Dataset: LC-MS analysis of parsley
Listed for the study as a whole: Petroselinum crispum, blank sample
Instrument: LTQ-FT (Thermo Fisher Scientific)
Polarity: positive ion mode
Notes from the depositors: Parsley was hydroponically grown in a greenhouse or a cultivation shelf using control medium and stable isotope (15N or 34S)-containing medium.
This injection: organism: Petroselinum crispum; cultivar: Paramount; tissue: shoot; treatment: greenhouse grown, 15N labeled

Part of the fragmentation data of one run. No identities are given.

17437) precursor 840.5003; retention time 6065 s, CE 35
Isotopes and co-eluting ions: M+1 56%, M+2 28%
262.938(1000); 279.088(680); 251.035(647); 264.227(510); 252.053(389)
615.488(358); 265.046(326); 366.946(316); 323.037(301); 306.896(276)
295.116(237); 309.115(212); 266.011(210); 351.121(207); 352.148(161)
368.103(161); 296.186(147); 411.268(133)

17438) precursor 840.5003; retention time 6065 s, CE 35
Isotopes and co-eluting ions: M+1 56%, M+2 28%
265.109(1000); 263.047(757); 325.186(384); 323.051(355); 278.914(353)
264.158(327); 309.071(320); 253.157(314); 280.042(305); 251.029(288)
281.119(274); 252.116(265); 352.759(246); 265.960(240); 311.240(239)
395.003(190); 295.050(189); 455.273(185)

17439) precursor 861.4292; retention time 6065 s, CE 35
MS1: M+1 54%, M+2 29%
263.121(1000); 439.529(910); 635.648(808); 557.368(583); 801.496(575)
759.491(551); 746.908(508); 843.768(473); 824.470(464); 662.652(436)
281.324(406); 636.890(405); 407.394(402); 507.132(386); 778.460(367)
727.213(362); 597.538(343); 449.253(306)

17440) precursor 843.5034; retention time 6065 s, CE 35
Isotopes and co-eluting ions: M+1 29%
265.086(1000); 519.503(786); 311.857(476); 279.024(452); 310.081(356)
785.642(355); 263.138(347); 265.944(280); 368.097(279); 393.920(271)
264.217(270); 783.404(245); 565.263(244); 253.903(227); 308.291(215)
596.464(198); 295.025(182); 735.804(181)

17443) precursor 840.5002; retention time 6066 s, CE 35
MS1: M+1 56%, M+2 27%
264.003(1000); 250.982(829); 265.078(825); 278.969(806); 252.163(761)
253.079(724); 263.097(622); 267.128(469); 323.067(393); 279.879(385)
311.066(374); 734.279(360); 308.916(318); 412.943(281); 368.862(281)
367.043(276); 310.166(259); 341.041(256)

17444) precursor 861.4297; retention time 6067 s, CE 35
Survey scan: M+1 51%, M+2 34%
656.392(1000); 787.301(904); 665.315(723); 843.026(536); 518.285(490)
328.999(434); 461.193(367); 731.704(328); 829.798(318); 548.450(290)
591.572(283); 694.901(281); 603.535(277); 262.917(261); 828.612(238)
311.161(204); 729.706(168)

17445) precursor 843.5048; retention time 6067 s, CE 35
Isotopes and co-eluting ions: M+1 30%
278.981(1000); 265.060(845); 263.052(801); 322.936(656); 253.076(484)
308.981(455); 352.166(432); 236.968(391); 266.965(371); 266.162(368)
617.586(363); 325.003(353); 353.097(317); 280.051(302); 251.035(301)
799.703(291); 499.943(289); 825.336(282)

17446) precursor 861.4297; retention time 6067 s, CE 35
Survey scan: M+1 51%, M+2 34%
263.133(1000); 566.347(715); 799.671(586); 611.402(582); 578.514(528)
497.447(448); 801.320(435); 787.968(413); 687.539(313); 803.236(294)
747.831(284); 367.310(277); 747.016(264); 442.240(260); 533.655(249)
576.005(227); 766.857(226); 771.431(210)

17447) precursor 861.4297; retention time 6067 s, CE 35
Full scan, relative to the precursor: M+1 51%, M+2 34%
803.672(1000); 844.859(918); 818.712(864); 845.602(637); 813.541(596)
596.313(544); 789.045(542); 690.532(479); 306.771(445); 828.615(400)
847.358(400); 419.164(389); 445.338(378); 761.455(359); 485.902(335)
549.749(330); 407.227(324); 758.046(305)

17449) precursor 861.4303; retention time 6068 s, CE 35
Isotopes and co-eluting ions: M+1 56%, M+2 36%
262.994(1000); 831.182(294); 785.609(292); 842.083(290); 521.373(216)
824.942(188); 789.249(181); 463.356(158); 617.249(153); 787.436(150)
536.761(148); 389.457(146); 593.501(145); 817.512(134); 444.974(126)
533.672(126); 757.758(121); 825.965(120)

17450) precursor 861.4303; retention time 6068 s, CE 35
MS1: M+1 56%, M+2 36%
263.017(1000); 523.219(328); 645.620(326); 799.480(263); 845.007(210)
684.377(199); 732.216(190); 703.544(175); 802.167(169); 844.282(168)
564.571(150); 530.177(142); 504.663(133); 636.865(127); 759.376(125)
615.572(114); 691.352(101); 673.818(97)

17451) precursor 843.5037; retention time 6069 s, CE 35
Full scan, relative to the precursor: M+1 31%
253.093(1000); 263.185(507); 266.129(438); 309.017(437); 366.924(427)
252.007(322); 543.067(286); 565.105(266); 809.608(252); 733.729(240)
267.990(231); 296.972(229); 471.229(227); 324.891(220); 311.090(216)
795.323(213); 368.006(201); 741.591(199)

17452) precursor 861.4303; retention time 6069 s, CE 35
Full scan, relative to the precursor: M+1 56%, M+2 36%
844.768(1000); 845.592(776); 732.794(748); 263.037(669); 803.656(631)
265.100(567); 501.772(467); 711.218(466); 544.885(466); 619.391(452)
772.682(361); 718.580(355); 584.325(310); 453.011(293); 492.846(290)
452.297(290); 583.586(288); 695.341(288)

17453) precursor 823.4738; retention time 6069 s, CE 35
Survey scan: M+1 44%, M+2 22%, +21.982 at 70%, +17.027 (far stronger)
659.610(1000); 563.587(289); 763.655(244); 805.009(223); 379.293(152)
551.358(114); 765.495(113); 453.130(113); 749.691(107); 511.289(101)
709.321(93); 735.473(92); 631.133(83); 805.837(65); 672.430(62)
764.499(60); 289.142(59); 745.586(59)

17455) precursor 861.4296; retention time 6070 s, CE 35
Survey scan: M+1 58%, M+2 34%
801.515(1000); 734.616(426); 815.399(372); 844.302(329); 799.854(327)
573.128(315); 636.412(303); 601.576(280); 464.768(247); 431.470(215)
795.503(188); 803.768(178); 669.379(171); 680.412(162); 817.872(160)
773.089(133); 739.423(119)

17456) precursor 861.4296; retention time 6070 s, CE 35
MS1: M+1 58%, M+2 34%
844.381(1000); 804.785(697); 421.407(598); 583.309(543); 324.054(427)
774.919(353); 507.042(338); 693.047(337); 683.536(316); 503.275(295)
679.092(281); 827.497(275); 686.435(270); 803.099(270); 558.706(250)
817.214(239); 557.546(236); 263.263(226)

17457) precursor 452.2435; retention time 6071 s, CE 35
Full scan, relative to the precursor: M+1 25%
434.289(1000); 256.314(528); 288.035(250); 359.443(212); 211.252(207)
325.991(198); 392.347(157); 404.171(149); 422.402(147); 424.340(123)
352.241(120); 278.140(119); 239.920(100); 348.350(93); 313.347(79)
368.330(79); 410.227(79); 180.041(67)

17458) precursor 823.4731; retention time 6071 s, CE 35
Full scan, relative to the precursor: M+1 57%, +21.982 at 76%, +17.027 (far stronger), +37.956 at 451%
659.471(1000); 763.264(694); 761.983(568); 805.407(562); 735.414(495)
521.506(407); 493.405(387); 593.439(366); 646.781(366); 779.520(347)
763.957(345); 517.418(332); 619.363(318); 561.496(303); 421.458(300)
603.563(270); 570.488(269); 571.871(253)

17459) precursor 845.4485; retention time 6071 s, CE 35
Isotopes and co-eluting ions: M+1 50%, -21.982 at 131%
583.503(1000)

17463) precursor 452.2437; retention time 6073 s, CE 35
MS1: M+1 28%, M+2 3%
312.808(1000); 434.267(994); 433.362(462); 372.250(348); 416.304(257)
310.302(189); 392.080(170); 364.318(161); 370.441(154); 188.202(135)
405.051(135); 314.392(127); 312.128(125); 435.304(116); 383.213(112)
419.248(111); 394.429(109); 358.869(91)

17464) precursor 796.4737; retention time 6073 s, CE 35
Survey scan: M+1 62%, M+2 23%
262.998(1000); 251.107(641); 322.993(492); 234.929(391); 450.516(340)
278.896(336); 451.136(273); 321.124(268); 233.052(201); 265.046(182)
295.016(179); 308.823(170); 350.922(151); 406.842(139); 410.712(135)
306.863(129); 277.089(118); 367.152(112)

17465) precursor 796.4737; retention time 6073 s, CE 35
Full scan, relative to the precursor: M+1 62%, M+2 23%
263.132(1000); 235.787(726); 250.871(533); 278.759(527); 426.787(477)
265.956(435); 709.576(396); 220.956(378); 779.752(366); 280.689(359)
635.767(336); 222.239(302); 737.551(302); 308.158(299); 351.077(296)
321.992(284); 782.636(263); 671.876(254)

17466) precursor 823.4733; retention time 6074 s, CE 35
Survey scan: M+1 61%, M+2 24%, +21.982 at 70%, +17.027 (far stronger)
763.267(1000); 805.573(679); 765.527(663); 519.293(651); 707.519(375)
659.496(367); 691.525(354); 633.969(341); 619.573(332); 786.770(282)
517.610(275); 775.348(259); 742.745(258); 660.691(254); 577.504(214)
521.407(188); 447.367(177); 719.483(176)

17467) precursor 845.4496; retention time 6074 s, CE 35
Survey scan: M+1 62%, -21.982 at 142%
583.395(1000)

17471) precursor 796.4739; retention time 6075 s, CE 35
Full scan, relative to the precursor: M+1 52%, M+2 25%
251.053(1000); 262.991(884); 264.920(556); 234.976(438); 278.892(420)
322.830(350); 366.933(326); 294.913(313); 350.862(300); 411.031(286)
451.010(208); 309.066(179); 306.958(171); 455.122(138); 498.798(119)
321.087(113); 236.903(94); 412.785(91)

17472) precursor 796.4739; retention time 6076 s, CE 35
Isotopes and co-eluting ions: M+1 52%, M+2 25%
251.096(1000); 263.030(993); 235.020(546); 278.934(544); 366.967(442)
265.070(399); 322.952(335); 309.135(312); 294.844(259); 264.244(245)
252.113(222); 307.169(188); 411.131(186); 351.196(169); 324.997(150)
454.670(132); 394.980(128); 321.051(106)

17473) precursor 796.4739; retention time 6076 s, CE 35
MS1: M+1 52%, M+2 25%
251.026(1000); 263.029(912); 265.023(895); 278.880(626); 264.036(590)
235.047(532); 252.024(477); 308.938(454); 323.013(428); 366.891(403)
368.115(338); 266.001(336); 253.049(312); 295.751(295); 410.998(282)
350.978(263); 279.957(260); 266.993(251)

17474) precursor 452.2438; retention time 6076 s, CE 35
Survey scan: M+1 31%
434.246(1000); 435.246(390); 421.329(313); 226.140(280); 256.837(257)
202.232(232); 359.420(219); 334.272(215); 301.160(207); 310.380(176)
394.335(145); 351.679(134); 366.713(133); 368.070(109); 364.354(106)
416.302(104); 433.366(103); 407.012(101)

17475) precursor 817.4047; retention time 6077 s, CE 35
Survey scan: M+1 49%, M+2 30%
799.314(1000); 757.296(627); 763.727(435); 685.593(409); 627.584(398)
599.481(386); 654.367(384); 684.563(349); 413.369(343); 334.393(321)
505.489(306); 293.012(304); 419.117(301); 771.483(285); 574.094(283)
441.162(273); 675.444(272); 641.633(270)

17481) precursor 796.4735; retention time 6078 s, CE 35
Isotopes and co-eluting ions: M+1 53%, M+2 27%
263.037(1000); 251.060(908); 264.975(490); 234.874(420); 279.005(343)
309.185(289); 367.009(254); 294.860(238); 306.899(231); 322.848(204)
598.815(175); 221.138(162); 410.854(138); 338.897(114); 305.033(82)
380.981(73); 517.051(65); 450.947(64)

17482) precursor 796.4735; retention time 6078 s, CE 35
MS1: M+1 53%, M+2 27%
250.984(1000); 262.967(916); 278.912(837); 234.925(627); 322.984(490)
265.009(388); 264.079(380); 306.804(343); 350.888(338); 309.074(295)
366.906(275); 295.029(271); 411.008(238); 252.137(179); 265.900(173)
517.373(152); 222.166(151); 295.897(144)

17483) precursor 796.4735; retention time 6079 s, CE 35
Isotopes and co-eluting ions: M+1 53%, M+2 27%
264.030(1000); 263.065(980); 265.048(917); 234.953(804); 251.013(763)
278.930(758); 323.222(617); 253.122(608); 251.981(542); 266.160(371)
235.985(331); 366.991(305); 351.919(297); 261.041(251); 223.028(249)
309.072(248); 412.059(235); 280.128(224)

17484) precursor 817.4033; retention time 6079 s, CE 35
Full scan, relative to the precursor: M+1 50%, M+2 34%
799.344(1000); 756.431(691); 758.673(661); 538.370(644); 555.572(459)
531.314(377); 757.059(349); 713.470(332); 743.312(301); 605.197(299)
800.020(297); 422.236(281); 755.818(249); 493.483(247); 560.410(213)
237.116(213); 537.370(213); 770.621(213)

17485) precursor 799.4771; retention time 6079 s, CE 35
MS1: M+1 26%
265.076(1000); 253.157(918); 309.038(638); 367.113(411); 235.157(405)
251.085(394); 279.059(356); 264.078(344); 223.100(334); 692.358(331)
266.071(323); 397.125(321); 263.051(305); 354.200(288); 267.148(283)
251.973(269); 521.440(258); 281.042(257)

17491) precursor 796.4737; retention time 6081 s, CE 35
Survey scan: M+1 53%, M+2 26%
263.038(1000); 251.123(852); 264.074(660); 235.074(631); 366.957(608)
265.034(602); 278.944(444); 252.019(441); 323.118(414); 236.213(323)
306.910(273); 253.209(270); 367.959(264); 294.951(218); 309.105(193)
250.166(180); 323.869(173); 352.029(171)

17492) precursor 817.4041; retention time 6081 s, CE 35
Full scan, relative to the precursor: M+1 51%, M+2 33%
477.707(1000); 743.826(810); 729.681(688); 757.602(638); 798.705(541)
710.699(417); 751.294(353); 495.227(288); 436.379(238); 571.534(189)

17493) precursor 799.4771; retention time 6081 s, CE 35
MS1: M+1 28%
265.119(1000); 781.404(729); 521.278(723); 251.139(673); 309.002(662)
253.058(656); 262.968(632); 263.999(556); 278.910(452); 491.405(429)
323.245(350); 397.156(323); 367.096(317); 251.977(305); 368.165(304)
237.016(303); 296.757(301); 294.883(276)

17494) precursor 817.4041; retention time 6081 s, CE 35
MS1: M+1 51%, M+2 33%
800.796(1000); 671.527(737); 715.341(536); 631.552(317); 615.710(281)
620.101(186); 585.736(176); 760.636(175); 753.752(175); 439.490(172)
495.021(159); 563.436(131)

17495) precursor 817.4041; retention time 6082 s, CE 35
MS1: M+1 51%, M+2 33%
800.635(1000); 653.336(627); 584.369(501); 307.039(434); 772.611(404)
759.658(344); 758.184(326); 405.327(309); 289.350(253); 555.539(241)
486.436(233); 573.527(222); 777.136(221); 723.655(214); 650.688(211)
606.612(198); 702.518(197); 457.289(197)

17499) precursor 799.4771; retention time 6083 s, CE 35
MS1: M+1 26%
781.509(1000); 265.045(561); 263.991(495); 491.372(447); 252.996(394)
262.990(360); 252.032(346); 278.909(305); 309.028(292); 250.965(281)
310.987(262); 235.140(219); 281.052(203); 279.965(194); 265.970(186)
223.099(178); 266.865(175); 411.257(173)

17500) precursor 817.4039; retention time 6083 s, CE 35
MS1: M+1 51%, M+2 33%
781.243(1000); 461.302(580); 611.172(540); 730.632(468); 784.651(467)
562.588(405); 729.621(390); 771.756(336); 800.607(330); 637.232(306)
727.746(255); 774.575(245); 287.167(236); 759.241(226); 510.621(217)
535.670(199); 283.046(161)

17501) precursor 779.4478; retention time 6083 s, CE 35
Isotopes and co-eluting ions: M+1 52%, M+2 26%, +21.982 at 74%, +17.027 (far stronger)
667.516(1000); 615.296(900); 633.601(368); 280.180(274); 761.338(263)
747.634(252); 589.382(230); 745.867(165); 462.695(129); 701.726(120)
498.987(120); 591.210(114); 685.714(113); 351.112(106); 415.286(98)
372.861(93); 719.239(91); 328.117(84)

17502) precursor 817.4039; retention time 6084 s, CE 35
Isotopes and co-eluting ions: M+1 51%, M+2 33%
787.581(1000); 529.695(851); 565.143(748); 800.509(730); 631.507(573)
731.049(548); 429.526(513); 801.485(497); 591.285(492); 760.705(490)
738.422(482); 680.651(462); 396.326(428); 355.327(410); 714.510(404)
611.372(383); 772.530(342); 694.286(321)

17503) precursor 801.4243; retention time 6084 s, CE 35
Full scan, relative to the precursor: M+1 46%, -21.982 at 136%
782.401(1000); 539.432(630); 783.586(378)

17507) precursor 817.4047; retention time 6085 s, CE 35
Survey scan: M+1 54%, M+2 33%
799.469(1000); 757.630(453); 729.627(364); 687.523(264); 619.721(235)
671.753(224); 487.461(210); 381.236(174); 445.181(157); 664.078(134)
499.280(129); 409.264(119); 471.172(104); 567.371(96); 685.997(89)
465.355(89); 771.306(89); 524.424(81)

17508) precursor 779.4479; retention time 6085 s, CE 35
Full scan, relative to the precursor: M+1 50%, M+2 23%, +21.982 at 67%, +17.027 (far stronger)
615.537(1000); 667.628(538); 571.528(330); 715.328(226); 381.322(217)
760.185(203); 533.513(200); 517.130(158); 645.595(143); 599.333(135)
705.615(134); 701.598(115); 559.395(105); 751.771(101); 547.711(98)
587.281(94); 597.007(93); 761.648(93)

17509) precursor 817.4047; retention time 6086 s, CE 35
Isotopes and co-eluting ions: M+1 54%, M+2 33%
800.517(1000); 759.067(573); 775.727(377); 783.462(275); 611.584(260)
705.232(239); 561.636(230); 439.023(219); 801.290(210); 242.974(205)
448.370(198); 360.263(184); 496.434(180); 331.150(177); 688.874(174)
648.542(169); 498.223(159); 730.477(155)

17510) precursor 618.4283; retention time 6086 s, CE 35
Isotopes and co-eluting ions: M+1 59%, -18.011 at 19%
600.538(1000); 319.236(558); 448.267(495); 554.054(390); 599.714(376)
514.964(338); 582.585(313); 591.502(283); 575.625(283); 194.796(245)
414.034(215); 530.540(215); 522.448(204)

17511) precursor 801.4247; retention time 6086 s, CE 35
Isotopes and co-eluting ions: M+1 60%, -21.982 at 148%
782.537(1000); 783.551(366); 539.443(261); 492.350(253); 491.285(216)

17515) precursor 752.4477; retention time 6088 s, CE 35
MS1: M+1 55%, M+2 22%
251.081(1000); 263.092(840); 221.119(766); 366.993(527); 234.867(436)
278.882(407); 306.979(365); 219.033(352); 265.037(259); 410.947(236)
322.966(211); 294.925(195); 644.815(168); 339.049(157); 309.258(154)
276.922(152); 350.656(147); 455.237(106)

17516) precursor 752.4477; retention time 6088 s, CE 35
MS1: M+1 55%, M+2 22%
263.029(1000); 251.098(871); 234.983(576); 278.936(486); 220.956(439)
219.020(411); 322.906(376); 367.127(351); 306.842(285); 309.196(220)
265.008(209); 410.821(189); 295.025(170); 277.012(164); 644.652(142)
350.890(136); 263.963(112); 455.063(95)

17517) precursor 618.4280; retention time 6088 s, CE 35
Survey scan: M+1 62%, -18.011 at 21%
256.247(1000); 430.480(600); 309.722(545); 427.723(416); 354.786(402)
555.536(346); 448.483(294); 600.438(287); 398.354(274); 520.614(274)
364.369(269); 283.258(251); 558.359(214); 324.139(191); 393.485(184)
599.677(178); 539.597(124)

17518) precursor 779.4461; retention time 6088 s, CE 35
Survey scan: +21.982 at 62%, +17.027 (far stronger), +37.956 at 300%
615.568(1000); 667.711(446); 761.529(364); 429.333(325); 759.460(258)
677.897(249); 530.497(218); 318.983(217); 571.365(214); 499.406(206)
760.813(199); 721.705(196); 737.178(186); 717.497(185); 719.634(183)
691.513(178); 619.802(162); 645.392(149)

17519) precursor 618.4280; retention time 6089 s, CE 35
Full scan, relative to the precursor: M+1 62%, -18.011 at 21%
601.726(1000); 275.155(611); 475.737(599); 587.009(462); 535.514(381)
505.555(338); 279.290(323); 255.289(304); 313.072(301); 447.125(207)
575.453(202); 481.253(185); 311.733(173); 587.760(168); 339.186(168)
363.404(168); 191.056(153)

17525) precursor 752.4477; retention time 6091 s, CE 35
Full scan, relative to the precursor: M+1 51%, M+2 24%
251.057(1000); 263.085(875); 221.124(473); 234.963(375); 278.781(348)
366.916(312); 218.919(309); 323.011(241); 410.908(232); 306.828(219)
265.020(203); 350.883(192); 294.987(180); 309.099(108); 338.654(95)
237.101(85); 644.958(71); 454.968(60)

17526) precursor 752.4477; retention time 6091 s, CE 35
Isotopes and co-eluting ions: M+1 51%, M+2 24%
251.041(1000); 262.945(913); 234.956(693); 278.872(564); 220.978(556)
219.048(414); 367.144(318); 309.008(270); 294.866(245); 306.886(235)
350.973(234); 323.083(223); 411.027(221); 265.121(193); 645.069(188)
264.050(143); 252.181(120); 338.704(103)

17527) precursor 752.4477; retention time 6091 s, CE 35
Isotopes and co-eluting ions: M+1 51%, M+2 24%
251.012(1000); 251.993(799); 263.026(793); 264.119(792); 235.035(701)
278.823(506); 264.942(500); 222.073(492); 219.009(472); 366.882(437)
253.084(422); 367.974(392); 322.938(378); 221.058(377); 279.992(314)
235.991(311); 308.003(281); 220.062(280)

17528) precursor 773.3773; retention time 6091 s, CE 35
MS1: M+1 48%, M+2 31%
755.400(1000); 631.430(369); 613.597(219); 547.396(136); 727.966(105)
277.227(100); 669.927(84); 729.014(80); 440.746(79); 303.157(72)
252.989(69); 283.316(66); 351.284(66); 711.884(60); 709.463(60)
543.056(46); 710.704(43)

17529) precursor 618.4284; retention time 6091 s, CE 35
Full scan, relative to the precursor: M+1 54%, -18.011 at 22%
600.498(1000); 574.371(678); 599.365(475); 535.336(373); 346.396(238)
582.413(237); 568.305(215); 572.333(204); 437.532(160); 369.388(150)
576.299(131); 506.391(107); 601.644(84)

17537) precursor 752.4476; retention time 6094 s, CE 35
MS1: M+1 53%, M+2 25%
263.010(1000); 250.999(887); 234.995(512); 221.113(500); 265.004(314)
307.040(314); 219.029(298); 367.005(288); 278.938(243); 308.914(199)
323.001(164); 294.909(134); 644.846(133); 454.971(128); 350.954(122)
411.225(78); 281.268(69); 261.051(55)

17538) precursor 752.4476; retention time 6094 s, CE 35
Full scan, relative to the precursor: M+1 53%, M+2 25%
263.046(1000); 250.979(996); 234.921(682); 366.950(478); 219.042(417)
221.102(399); 278.975(354); 323.081(265); 309.078(228); 306.768(223)
294.869(209); 265.053(179); 410.995(179); 338.916(131); 644.760(130)
264.013(111); 252.102(97); 351.065(90)

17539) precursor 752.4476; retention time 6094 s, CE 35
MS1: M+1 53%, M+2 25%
262.952(1000); 250.974(829); 234.903(682); 251.979(554); 263.999(523)
278.939(468); 222.137(433); 366.990(374); 221.090(373); 265.019(370)
219.020(333); 235.994(325); 323.000(261); 223.102(251); 368.090(237)
645.857(229); 220.161(215); 295.946(191)

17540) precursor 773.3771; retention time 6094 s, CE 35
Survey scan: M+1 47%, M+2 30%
754.664(1000); 613.421(822); 631.487(810); 485.079(563); 755.579(479)
511.504(424); 426.124(322); 365.118(276); 379.141(258); 573.635(200)
686.671(121); 739.143(121); 252.992(118); 574.712(108); 661.552(108)
722.643(99); 409.445(93); 534.071(91)

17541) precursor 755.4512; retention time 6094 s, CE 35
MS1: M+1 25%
265.017(1000); 220.962(786); 253.147(625); 263.915(613); 252.223(568)
251.193(564); 234.972(544); 223.108(538); 279.097(506); 262.941(436)
266.058(430); 310.095(377); 646.940(371); 367.990(339); 218.960(317)
220.011(308); 236.014(278); 324.123(263)

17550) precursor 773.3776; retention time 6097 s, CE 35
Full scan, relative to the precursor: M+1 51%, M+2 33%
493.325(1000); 631.738(887); 397.164(798); 336.972(740); 632.867(700)
737.268(593); 714.611(551); 422.374(427); 483.315(394); 755.062(368)
254.887(320); 291.286(295); 687.001(270); 647.626(245)

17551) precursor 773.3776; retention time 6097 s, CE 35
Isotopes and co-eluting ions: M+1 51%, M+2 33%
613.471(1000); 553.144(409); 351.224(376); 532.828(372); 756.135(294)
673.657(284); 631.329(214); 507.744(182); 568.376(182); 501.735(165)
614.311(157); 755.159(156); 463.031(141); 560.195(135); 716.585(99)
548.234(99); 531.607(91); 611.261(82)

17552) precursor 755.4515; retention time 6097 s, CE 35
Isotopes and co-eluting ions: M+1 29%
251.035(1000); 252.188(973); 265.020(951); 263.022(808); 223.093(763)
263.973(748); 221.045(744); 234.960(668); 279.883(644); 253.112(595)
237.067(529); 219.986(478); 222.032(456); 236.028(446); 369.039(428)
224.023(416); 266.030(411); 366.942(405)

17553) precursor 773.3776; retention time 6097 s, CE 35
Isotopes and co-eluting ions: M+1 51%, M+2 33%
756.217(1000); 632.315(900); 757.163(713); 623.442(646); 715.620(520)
455.235(419); 614.014(356); 677.290(352); 693.540(283); 643.436(251)
351.097(243); 729.008(223); 622.807(208); 397.094(188); 303.128(180)
501.397(177); 544.893(167); 330.950(153)

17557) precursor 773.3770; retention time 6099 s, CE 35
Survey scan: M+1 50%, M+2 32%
755.263(1000); 631.455(758); 713.927(659); 613.382(576); 729.506(531)
756.379(483); 716.011(362); 393.372(267); 487.340(220); 400.015(220)
620.697(173); 717.689(173); 667.723(172); 671.954(164); 351.793(156)
727.702(141); 446.249(141)

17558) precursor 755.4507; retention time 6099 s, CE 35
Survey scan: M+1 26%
264.980(1000); 253.107(974); 264.049(787); 251.048(785); 220.925(741)
234.961(619); 263.135(608); 252.052(580); 223.161(519); 279.087(473)
218.890(457); 322.928(449); 236.992(449); 369.036(413); 222.065(389)
368.149(383); 309.055(332); 367.036(325)

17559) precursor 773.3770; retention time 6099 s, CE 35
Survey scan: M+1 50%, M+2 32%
756.132(1000); 756.846(844); 632.234(679); 497.286(593); 533.401(516)
228.037(462); 718.129(455); 614.340(392); 344.809(306); 673.468(239)
477.477(225); 743.628(221); 641.226(219); 529.195(207); 645.364(199)
699.623(164); 623.410(161); 757.753(155)

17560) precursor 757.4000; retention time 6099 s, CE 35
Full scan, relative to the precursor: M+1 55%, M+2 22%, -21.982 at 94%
495.423(1000)

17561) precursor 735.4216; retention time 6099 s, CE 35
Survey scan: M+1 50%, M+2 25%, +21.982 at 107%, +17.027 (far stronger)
717.474(1000); 691.945(826); 524.676(604); 579.411(595); 544.738(536)
677.401(459); 653.875(426); 660.798(394); 463.199(329); 623.837(317)
562.959(313); 673.457(313); 716.706(280); 689.108(243); 521.155(237)
479.076(227); 565.201(211); 575.357(194)

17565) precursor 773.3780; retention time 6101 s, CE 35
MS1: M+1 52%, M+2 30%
755.390(1000); 613.427(874); 675.568(373); 689.099(331); 686.485(275)
615.759(271); 631.039(250); 349.159(249); 621.708(191); 756.328(176)
671.441(164); 631.748(155); 628.121(147); 585.484(118); 413.056(114)
525.087(98); 737.601(90); 715.753(81)
